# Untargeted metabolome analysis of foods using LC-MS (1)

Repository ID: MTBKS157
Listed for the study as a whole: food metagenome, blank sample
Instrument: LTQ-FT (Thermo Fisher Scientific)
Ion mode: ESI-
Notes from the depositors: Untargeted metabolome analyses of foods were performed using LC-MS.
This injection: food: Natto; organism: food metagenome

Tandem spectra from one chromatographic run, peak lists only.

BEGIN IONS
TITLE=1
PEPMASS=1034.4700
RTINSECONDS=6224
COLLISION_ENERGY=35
339.326 5
450.538 2
452.376 6
665.465 3
692.615 30
776.699 3
794.555 3
859.624 2
998.621 10
1016.628 100
END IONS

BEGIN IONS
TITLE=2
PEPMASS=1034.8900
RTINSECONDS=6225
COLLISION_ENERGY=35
339.319 4
452.343 5
665.523 2
692.593 28
776.433 3
794.637 3
859.584 2
998.728 10
1016.612 100
1017.677 6
END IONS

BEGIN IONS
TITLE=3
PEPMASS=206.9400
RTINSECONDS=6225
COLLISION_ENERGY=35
163.010 30
181.245 100
189.264 37
END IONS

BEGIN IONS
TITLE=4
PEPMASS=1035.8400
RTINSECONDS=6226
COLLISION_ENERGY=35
452.414 2
692.564 9
693.596 16
999.642 10
1017.620 100
END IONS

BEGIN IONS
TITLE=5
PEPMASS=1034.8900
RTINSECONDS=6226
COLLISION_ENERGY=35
339.241 3
452.437 5
665.483 2
692.549 26
794.603 3
859.680 3
998.649 11
1016.622 100
1017.712 5
END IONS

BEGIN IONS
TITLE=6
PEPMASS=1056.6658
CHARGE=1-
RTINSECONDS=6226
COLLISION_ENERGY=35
452.455 5
534.402 9
692.613 16
696.576 6
714.635 21
732.442 7
798.397 6
816.502 24
829.608 14
1038.646 100
END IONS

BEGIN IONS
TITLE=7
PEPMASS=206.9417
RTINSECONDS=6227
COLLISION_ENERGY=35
107.900 20
108.918 16
162.961 100
178.051 90
189.156 100
END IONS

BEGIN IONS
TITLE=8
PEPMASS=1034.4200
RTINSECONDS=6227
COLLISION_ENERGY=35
339.247 3
452.385 5
665.448 2
692.557 26
776.503 3
794.585 3
859.729 2
998.648 13
1016.595 100
END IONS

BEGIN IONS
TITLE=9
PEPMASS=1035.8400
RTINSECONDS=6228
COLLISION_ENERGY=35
452.414 3
692.623 12
693.667 20
999.485 14
1016.836 24
1017.654 100
END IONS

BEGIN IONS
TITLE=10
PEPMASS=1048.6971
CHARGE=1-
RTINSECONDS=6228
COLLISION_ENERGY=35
353.334 3
466.449 5
679.500 3
692.615 4
706.534 18
790.561 3
808.578 3
873.720 2
1012.653 15
1030.639 100
END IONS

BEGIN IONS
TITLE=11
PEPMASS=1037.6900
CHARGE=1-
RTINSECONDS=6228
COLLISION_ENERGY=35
452.434 2
453.378 3
692.598 4
693.634 10
694.639 15
695.680 4
1000.615 9
1001.741 5
1018.629 100
1019.658 42
END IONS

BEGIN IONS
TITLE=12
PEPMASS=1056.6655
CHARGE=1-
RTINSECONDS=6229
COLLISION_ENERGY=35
363.157 2
452.490 6
474.326 3
534.423 8
692.667 12
696.498 5
714.544 18
732.630 6
798.416 4
816.525 27
829.503 18
858.545 3
1038.525 100
END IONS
